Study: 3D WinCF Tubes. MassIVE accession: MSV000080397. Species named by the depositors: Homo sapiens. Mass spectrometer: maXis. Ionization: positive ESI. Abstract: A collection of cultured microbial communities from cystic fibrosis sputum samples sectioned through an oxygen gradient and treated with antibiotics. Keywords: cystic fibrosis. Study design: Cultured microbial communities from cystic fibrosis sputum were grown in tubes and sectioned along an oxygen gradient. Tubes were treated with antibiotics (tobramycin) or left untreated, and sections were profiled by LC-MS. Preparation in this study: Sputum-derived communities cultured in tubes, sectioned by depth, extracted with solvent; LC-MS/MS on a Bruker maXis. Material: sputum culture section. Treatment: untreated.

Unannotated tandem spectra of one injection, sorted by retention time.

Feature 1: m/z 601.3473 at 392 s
86.094 10
104.106 17
148.191 10
197.052 10
265.256 15
282.279 19
283.284 17
301.184 12
322.270 39
323.160 100
323.276 15
324.164 21
325.158 11
331.988 10
373.233 10
385.127 10
483.248 13
558.379 13

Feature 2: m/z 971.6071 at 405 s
64.882 10
104.104 39
184.071 16
216.139 12
258.107 7
283.261 7
452.912 7
459.249 20
493.091 7
495.208 7
496.338 99
497.344 40
500.286 7
518.323 100
518.408 10
519.324 29
534.297 8
581.225 7

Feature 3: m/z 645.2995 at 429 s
131.029 13
152.047 12
163.071 13
216.130 12
219.027 15
237.172 14
252.088 12
282.769 16
286.994 51
287.863 11
328.045 13
341.301 14
465.232 100
466.236 32
491.041 14
500.379 11
579.138 14
645.305 27

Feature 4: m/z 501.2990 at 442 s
120.961 8
176.990 3
195.006 4
222.008 3
240.074 3
263.146 3
285.275 3
341.306 11
362.254 3
381.302 3
443.256 18
443.339 3
444.258 3
461.264 100
462.264 11
477.232 4
486.313 3
495.247 4

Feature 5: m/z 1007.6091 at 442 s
104.107 8
162.030 9
341.306 7
407.965 8
461.260 7
464.311 8
477.238 7
482.323 25
504.304 17
524.370 100
525.375 35
526.289 76
526.377 8
527.296 26
635.227 7
726.556 7
988.570 7
1007.604 7

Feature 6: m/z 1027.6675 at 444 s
104.105 9
223.120 6
326.940 4
425.827 5
487.283 12
487.958 4
505.314 4
524.371 13
526.283 4
539.503 4
546.353 100
546.465 9
547.176 4
547.356 53
548.316 4
548.372 4
747.488 4
921.454 4

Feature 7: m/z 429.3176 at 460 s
75.982 10
84.076 9
86.094 10
142.073 9
144.084 12
160.037 13
192.952 9
231.973 9
258.162 9
259.169 10
311.124 9
327.221 10
334.943 10
355.094 10
410.300 10
411.298 13
427.337 11
429.316 100

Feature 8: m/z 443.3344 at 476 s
90.009 15
105.068 10
112.112 13
184.071 11
185.073 11
189.031 14
190.033 15
206.119 14
220.940 12
243.114 14
263.229 14
264.259 11
273.793 13
296.291 13
323.989 15
345.794 11
365.299 12
443.332 100

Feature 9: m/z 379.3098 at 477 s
109.098 9
125.000 12
133.087 9
150.092 8
160.087 8
182.080 19
183.086 23
184.072 29
185.011 10
185.070 9
189.163 9
195.092 14
215.111 11
220.128 8
262.253 11
292.298 9
344.284 10
379.312 100

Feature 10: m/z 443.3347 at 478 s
95.088 7
98.094 10
102.090 9
120.081 8
135.000 6
144.956 7
151.104 8
162.131 7
177.965 6
188.158 8
226.126 6
228.098 6
261.134 6
262.137 6
324.171 6
331.322 7
397.220 10
443.337 100

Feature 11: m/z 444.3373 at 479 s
118.068 20
121.057 19
129.068 21
131.038 21
149.097 24
150.128 22
155.084 29
163.930 22
176.061 20
184.066 20
206.042 26
231.125 19
251.236 20
261.135 31
401.232 20
405.275 19
418.223 19
444.339 100

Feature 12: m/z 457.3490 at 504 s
129.007 7
135.937 7
144.078 8
160.087 7
180.029 7
202.081 7
203.139 8
245.195 6
245.220 7
258.171 7
341.301 6
373.190 8
382.348 9
389.764 7
391.260 9
392.318 9
455.177 9
457.350 100

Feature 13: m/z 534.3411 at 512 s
104.104 5
140.063 5
199.147 6
202.107 6
220.176 6
223.110 6
273.264 5
278.168 5
291.161 5
299.118 6
366.148 9
367.754 6
372.354 6
386.213 5
422.211 22
479.285 7
504.368 5
534.339 100

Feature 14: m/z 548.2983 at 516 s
107.050 14
111.041 14
119.083 100
125.135 18
133.064 21
135.079 25
142.028 14
173.096 15
180.958 13
184.085 15
197.024 15
263.126 34
264.132 16
267.137 15
384.348 13
410.367 18
546.384 20
546.412 14

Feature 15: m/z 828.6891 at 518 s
96.042 3
104.103 4
138.139 3
184.072 100
185.079 5
202.028 3
247.048 3
264.270 12
274.280 3
421.250 4
422.275 3
552.492 3
630.619 6
631.651 3
648.627 10
689.651 3
697.468 3
773.509 3

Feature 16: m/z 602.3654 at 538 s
201.124 24
223.148 19
228.136 20
229.138 24
246.146 51
247.127 24
274.144 35
292.158 36
293.162 30
326.214 27
370.206 31
430.226 21
490.237 21
491.263 22
517.335 20
542.343 35
543.367 38
602.368 100

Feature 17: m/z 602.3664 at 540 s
228.139 41
251.088 55
256.125 47
274.140 92
275.147 62
292.155 62
325.211 39
370.203 40
390.187 36
409.268 59
410.273 36
430.215 36
448.531 36
517.318 48
542.339 54
543.363 100
600.401 36
602.370 57

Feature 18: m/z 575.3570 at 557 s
85.036 13
97.097 15
107.087 14
109.112 16
111.048 17
205.084 15
251.091 48
269.104 21
333.152 14
351.106 21
403.209 30
404.213 14
411.376 19
463.231 45
515.335 24
516.208 14
516.328 39
575.355 100

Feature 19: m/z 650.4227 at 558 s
95.080 12
97.095 14
179.139 11
221.150 11
252.269 14
264.268 100
265.267 26
282.278 19
334.166 12
352.167 11
396.278 13
457.303 11
568.418 19
590.401 33
591.387 11
630.609 21
647.466 11
650.424 33

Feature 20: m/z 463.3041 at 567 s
89.059 14
148.034 13
153.127 12
181.045 20
184.068 15
193.206 12
214.168 11
232.129 13
242.185 11
256.125 12
335.165 11
338.156 13
351.183 56
388.368 11
406.341 12
424.204 12
442.372 16
463.303 100

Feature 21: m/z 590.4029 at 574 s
90.114 9
128.011 8
133.085 8
149.020 8
181.025 8
181.055 9
192.072 10
205.124 8
222.115 11
268.128 9
366.145 11
478.276 27
479.256 15
480.263 15
587.546 20
588.467 10
588.547 16
590.404 100

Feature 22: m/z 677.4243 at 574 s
242.289 14
265.142 17
279.093 14
298.097 20
439.208 15
495.268 35
505.276 33
534.390 15
551.323 40
565.291 20
590.260 15
607.395 46
617.408 22
618.408 14
663.461 30
674.458 27
675.461 15
677.424 100

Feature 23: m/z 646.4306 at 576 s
223.096 26
234.149 13
241.106 12
262.144 8
264.269 15
280.156 18
283.116 10
320.151 8
391.212 8
472.266 9
474.282 12
532.287 9
534.302 11
584.393 19
585.389 16
586.411 18
644.416 78
646.430 100

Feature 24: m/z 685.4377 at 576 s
97.099 16
98.063 11
125.077 13
144.072 13
147.167 12
156.802 12
164.076 12
181.052 15
196.065 12
253.070 17
305.102 14
316.067 11
323.153 15
425.180 12
496.257 11
609.397 12
629.529 11
685.435 100

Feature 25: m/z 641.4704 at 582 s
101.068 14
216.140 20
234.145 29
245.138 12
260.131 12
262.145 25
264.269 29
278.141 15
280.153 100
281.157 23
298.165 65
299.168 21
317.185 19
322.166 12
472.267 15
477.320 51
478.322 16
479.322 16

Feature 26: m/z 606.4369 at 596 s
171.121 15
190.120 21
191.123 22
204.101 15
217.127 18
230.147 15
235.131 51
258.149 68
276.158 100
277.161 24
322.164 80
323.168 32
336.183 68
337.185 30
434.287 68
604.417 20
604.510 19
606.438 58

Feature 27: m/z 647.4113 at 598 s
179.101 12
235.134 12
252.268 23
263.133 18
264.130 27
264.268 100
265.273 16
281.139 35
282.143 17
282.274 29
349.360 12
535.286 18
537.306 12
587.384 26
588.402 14
632.624 14
645.482 27
647.413 88

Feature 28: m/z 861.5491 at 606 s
415.176 100
416.180 29
471.238 82
472.241 24
527.299 90
528.302 45
563.227 19
581.237 26
582.242 15
583.359 10
619.290 25
620.293 10
637.303 12
675.351 15
731.416 13
732.411 10
858.532 12
861.553 13

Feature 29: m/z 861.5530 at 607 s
415.176 100
416.180 28
471.239 91
472.241 23
527.301 85
528.306 29
529.303 9
563.227 29
564.229 9
581.240 38
582.243 12
619.289 30
620.296 11
637.300 17
675.355 20
676.351 11
731.417 18
861.554 11

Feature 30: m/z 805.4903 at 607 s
149.059 17
184.072 81
185.073 15
415.177 100
416.177 13
471.238 69
472.243 17
527.302 66
528.304 42
563.232 30
581.239 20
603.544 13
619.289 21
675.359 21
677.373 13
731.418 15
745.483 14
746.474 12

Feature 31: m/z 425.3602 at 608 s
95.078 6
145.957 3
211.225 5
219.210 3
228.152 4
234.215 5
279.191 4
313.309 4
321.194 5
324.319 4
365.246 4
383.223 3
386.159 5
390.220 3
417.395 5
417.777 3
422.369 5
425.361 100

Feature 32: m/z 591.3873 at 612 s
165.051 12
167.067 12
195.061 11
211.057 23
212.065 10
213.074 46
214.078 18
267.124 10
310.312 22
335.227 10
392.282 15
419.236 19
479.263 27
480.269 28
481.267 17
531.365 17
545.362 10
591.386 100

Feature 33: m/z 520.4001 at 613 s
149.094 13
181.234 9
184.085 9
190.117 15
191.105 31
232.134 20
233.144 12
236.125 8
250.146 100
251.143 10
260.124 9
278.138 40
296.146 30
297.150 12
408.270 21
409.284 12
517.370 11
520.400 19

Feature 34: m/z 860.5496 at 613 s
150.065 15
164.991 16
184.074 42
194.117 16
240.842 18
283.018 15
378.189 21
388.243 16
599.506 15
659.627 16
689.393 16
725.557 28
798.507 21
800.522 21
804.531 18
857.591 23
858.538 43
860.552 100

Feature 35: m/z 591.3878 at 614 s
137.054 21
185.081 19
195.001 18
195.060 19
211.060 72
213.074 87
305.140 17
310.311 53
369.150 18
479.260 33
480.273 16
531.367 57
532.368 17
535.320 19
545.359 21
588.555 17
589.439 24
591.389 100

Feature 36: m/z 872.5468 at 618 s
184.074 11
349.148 6
372.175 8
391.199 11
408.202 9
448.253 7
605.396 9
725.561 7
791.577 7
792.575 10
808.601 12
812.518 11
813.550 7
814.551 7
859.720 7
868.668 7
870.584 7
872.547 100

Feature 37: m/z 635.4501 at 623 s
85.056 11
115.111 10
149.093 10
152.083 10
160.037 10
213.142 12
213.162 10
223.055 10
252.263 14
311.291 10
312.293 13
382.876 10
475.303 10
504.314 10
505.316 12
521.309 18
633.435 45
635.447 100

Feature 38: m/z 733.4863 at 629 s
124.996 4
184.072 100
185.074 8
186.075 3
189.094 4
279.087 3
280.085 4
297.101 6
348.150 3
561.339 6
562.341 5
618.412 3
621.361 4
622.380 3
673.468 5
674.470 7
731.572 3
733.489 36

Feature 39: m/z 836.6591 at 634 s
64.982 12
70.041 14
103.052 12
115.070 13
117.090 14
171.103 15
184.075 30
264.072 14
297.098 19
416.214 14
490.293 12
691.670 13
780.560 34
781.560 18
782.578 20
824.479 14
833.529 18
836.661 100

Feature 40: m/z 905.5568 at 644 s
87.041 15
101.076 17
125.126 16
287.941 14
295.102 14
345.658 14
351.138 17
355.067 45
368.145 22
423.203 14
429.087 52
739.539 18
837.692 15
838.658 14
842.572 16
902.591 62
903.601 71
905.568 100

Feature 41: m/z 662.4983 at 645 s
132.094 15
133.081 16
234.146 15
252.270 16
264.269 66
308.184 15
446.320 17
508.358 17
510.341 16
550.371 28
551.367 25
552.343 33
553.343 15
607.462 15
659.476 15
660.468 20
660.639 29
662.497 100

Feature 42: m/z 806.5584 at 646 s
153.125 20
175.131 23
183.815 20
184.074 52
231.125 19
237.105 21
311.108 24
359.168 20
436.221 21
677.476 19
689.629 23
738.545 32
740.528 24
749.507 25
802.559 22
803.676 20
804.564 29
806.568 100

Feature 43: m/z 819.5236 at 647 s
149.134 11
184.070 28
264.269 19
265.107 25
265.270 18
283.117 20
284.124 16
323.115 19
325.127 13
344.150 18
379.165 12
616.596 12
635.597 11
759.499 11
760.501 12
816.556 44
817.559 34
819.524 100

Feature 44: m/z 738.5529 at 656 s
46.957 12
72.032 13
164.005 13
184.073 44
185.078 15
219.096 11
235.097 17
279.086 13
453.371 11
597.488 12
599.502 16
621.354 13
623.381 14
674.472 31
734.495 59
735.495 100
736.504 65
738.555 18

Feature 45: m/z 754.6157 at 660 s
101.068 4
123.117 4
125.075 4
146.978 8
184.072 100
207.067 4
216.920 4
231.098 4
253.070 25
335.217 5
353.158 7
496.329 7
551.499 6
574.481 5
641.509 8
688.619 8
689.627 4
751.470 4

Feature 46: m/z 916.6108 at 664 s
101.062 14
102.074 14
124.083 15
226.967 15
233.169 14
271.073 16
273.217 13
284.024 13
303.132 14
306.113 13
321.133 25
332.177 13
347.256 15
426.167 13
780.539 16
854.571 19
914.593 70
916.609 100

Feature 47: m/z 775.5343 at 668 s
144.075 12
146.984 18
151.119 12
159.198 13
164.004 14
184.074 67
185.072 15
261.089 13
308.078 17
367.353 13
421.323 11
641.503 16
710.947 12
715.071 12
721.468 17
771.521 12
772.537 17
775.529 100

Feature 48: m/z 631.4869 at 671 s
109.098 12
123.115 13
213.089 11
281.243 12
286.875 15
317.205 14
337.242 13
373.236 14
375.247 14
378.288 13
437.244 12
457.296 15
483.367 12
585.277 14
628.610 14
628.649 15
629.475 75
631.488 100

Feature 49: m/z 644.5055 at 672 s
163.072 12
167.069 11
181.047 23
193.049 25
195.064 20
207.064 18
209.078 19
211.058 12
213.075 100
214.077 19
229.068 17
231.085 21
253.071 46
264.264 12
343.217 15
535.325 34
536.328 13
644.496 16

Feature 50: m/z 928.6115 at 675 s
118.081 12
185.076 13
216.917 15
347.104 14
352.174 15
362.928 14
372.191 13
374.170 19
390.192 24
391.194 39
392.199 15
475.320 16
506.239 15
644.530 13
725.545 18
797.538 16
869.586 13
928.610 100

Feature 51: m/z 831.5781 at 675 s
101.067 28
115.076 17
146.980 25
184.070 27
250.220 16
277.104 30
282.275 24
295.118 49
296.119 37
334.169 23
468.264 18
647.500 31
769.529 24
769.571 21
774.522 24
828.554 54
829.564 52
831.577 100

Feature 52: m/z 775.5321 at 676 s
125.004 6
127.142 7
139.037 7
164.190 6
184.073 17
211.040 6
221.138 6
261.076 5
263.265 6
387.307 6
397.371 6
465.224 6
486.953 6
596.490 6
645.412 12
663.408 11
771.583 9
775.531 100

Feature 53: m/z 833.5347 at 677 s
63.006 15
109.073 18
110.072 16
149.044 18
151.173 19
157.120 16
184.072 21
249.113 16
259.092 18
277.103 24
295.116 41
355.073 20
418.308 16
658.431 22
670.524 16
830.574 100
831.573 87
833.542 70

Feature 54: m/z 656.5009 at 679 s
151.074 11
179.068 9
180.074 7
180.881 8
197.079 21
207.064 7
225.074 100
226.078 14
226.222 8
246.189 6
264.120 9
317.211 11
337.213 6
432.235 7
544.363 9
578.028 6
588.528 9
589.492 6

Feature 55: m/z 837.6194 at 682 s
197.250 9
218.918 9
295.123 18
296.117 9
300.160 10
318.167 16
328.153 15
346.164 100
347.168 23
364.175 87
364.239 9
365.180 33
476.301 14
588.418 9
629.475 9
833.542 20
834.539 13
835.543 12

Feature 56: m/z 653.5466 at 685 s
133.064 3
151.075 3
161.059 6
179.070 9
189.053 5
190.122 3
192.137 3
197.081 5
207.065 23
225.076 100
226.079 5
243.085 14
262.107 3
264.123 11
265.129 3
282.134 4
355.211 6
544.361 3

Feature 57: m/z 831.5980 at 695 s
80.944 20
101.068 51
205.117 16
249.106 19
279.085 16
280.165 17
295.123 23
303.154 16
518.308 17
631.643 28
645.509 26
769.469 27
769.517 16
782.523 16
796.548 16
828.577 34
829.595 22
831.588 100

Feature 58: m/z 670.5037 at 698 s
118.080 5
126.930 5
178.093 6
193.121 6
204.139 4
205.138 5
277.123 9
278.119 5
389.240 6
446.253 11
536.854 4
558.375 18
559.384 5
603.404 5
629.376 5
668.372 5
668.617 5
670.502 100

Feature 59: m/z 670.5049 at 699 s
97.072 4
161.128 3
166.099 4
177.089 6
221.139 4
239.092 3
261.280 3
277.133 4
316.121 4
333.978 3
395.263 3
446.251 6
447.301 3
558.374 38
559.384 10
583.295 4
667.596 4
670.504 100

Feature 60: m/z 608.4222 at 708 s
104.007 3
107.085 4
123.092 3
183.075 3
184.069 3
264.267 3
282.279 3
283.262 6
342.775 3
370.348 3
387.387 3
393.294 3
458.077 3
523.462 3
600.975 3
606.430 4
606.600 4
608.422 100

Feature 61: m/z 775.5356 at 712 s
133.079 12
146.988 15
179.174 13
184.074 29
199.847 14
239.086 12
265.075 15
265.117 16
366.163 13
483.495 12
507.270 15
575.514 19
663.422 24
716.526 14
721.556 13
772.591 27
773.585 22
775.530 100

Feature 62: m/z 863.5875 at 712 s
113.058 17
167.112 14
173.068 17
210.089 14
215.068 14
232.130 15
311.107 16
313.116 15
329.112 14
436.240 14
471.822 17
605.558 14
659.510 15
699.367 14
745.497 22
808.588 23
861.571 56
863.586 100

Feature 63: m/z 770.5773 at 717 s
184.077 28
243.065 17
263.092 39
267.083 39
279.082 31
281.094 15
283.078 36
307.081 100
325.095 40
335.156 35
341.160 18
381.157 46
437.218 47
627.529 16
628.538 27
629.550 19
663.412 21
768.554 29

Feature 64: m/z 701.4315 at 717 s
77.025 14
125.004 12
168.947 12
184.071 100
185.073 11
200.122 11
231.016 11
299.066 12
301.073 11
353.687 12
355.064 16
356.077 20
433.334 11
496.271 17
576.508 19
645.368 100
646.370 19
646.457 16

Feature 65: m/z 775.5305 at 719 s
156.068 7
177.091 9
184.072 17
267.084 15
285.096 18
307.076 10
341.155 7
379.208 7
663.396 10
665.424 15
721.505 8
771.602 7
771.610 8
772.497 7
772.566 10
772.616 10
773.600 11
775.528 100

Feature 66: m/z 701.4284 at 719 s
86.090 10
124.999 10
149.041 11
177.160 10
184.072 67
228.148 17
287.175 9
333.191 10
341.032 10
355.073 11
444.334 9
614.885 10
631.474 14
635.517 11
645.367 100
645.485 10
646.368 63
647.378 10

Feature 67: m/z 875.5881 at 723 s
259.102 6
320.209 6
323.115 21
362.169 6
375.207 10
379.179 7
380.179 8
399.193 6
760.486 6
770.475 8
810.505 6
810.626 7
814.602 7
816.589 7
871.607 7
872.625 38
873.627 21
875.586 100

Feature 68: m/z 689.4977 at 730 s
126.026 9
157.126 8
169.048 9
177.109 8
241.070 9
247.116 9
251.129 8
283.257 10
287.010 10
292.159 8
315.145 10
395.345 9
465.243 14
521.533 9
549.482 11
559.352 14
577.369 22
689.496 100

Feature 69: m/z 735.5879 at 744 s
106.966 12
122.059 16
164.008 26
184.073 100
217.120 12
239.063 13
251.140 12
391.264 59
409.268 21
502.888 14
521.396 15
539.400 20
575.496 17
597.484 26
606.448 13
623.461 18
663.540 13
667.541 15

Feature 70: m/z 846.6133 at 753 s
87.093 23
213.107 26
279.086 47
280.092 28
297.091 41
597.484 26
598.500 28
683.445 26
721.472 25
780.557 45
781.642 26
782.221 29
782.570 77
786.563 23
789.543 25
843.618 35
843.671 27
846.623 100

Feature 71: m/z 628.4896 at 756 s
90.990 4
102.054 6
107.081 6
119.162 5
213.142 5
252.966 5
333.124 5
339.196 5
472.193 5
558.361 5
560.500 100
560.575 6
560.706 5
561.507 37
562.501 16
563.514 7
575.486 5
608.648 6

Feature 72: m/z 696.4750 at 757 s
87.976 9
100.111 8
250.864 7
251.195 9
254.070 8
290.154 8
326.290 9
376.207 9
478.523 8
498.930 8
560.499 100
560.557 18
560.591 8
561.500 57
562.506 15
693.620 12
694.578 7
694.637 13

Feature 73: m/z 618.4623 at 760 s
82.943 27
143.077 11
176.061 13
179.124 12
249.216 12
264.277 11
361.056 11
380.315 12
391.243 12
422.117 12
558.467 15
560.503 100
560.569 14
561.360 11
561.504 42
562.507 21
603.512 11
616.578 41

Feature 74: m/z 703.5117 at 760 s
99.116 10
184.073 67
185.072 8
191.179 15
235.063 8
261.197 12
322.176 9
325.198 11
461.274 9
502.524 8
560.495 9
561.532 13
591.396 13
592.502 8
633.516 10
687.560 8
699.597 10
703.513 100
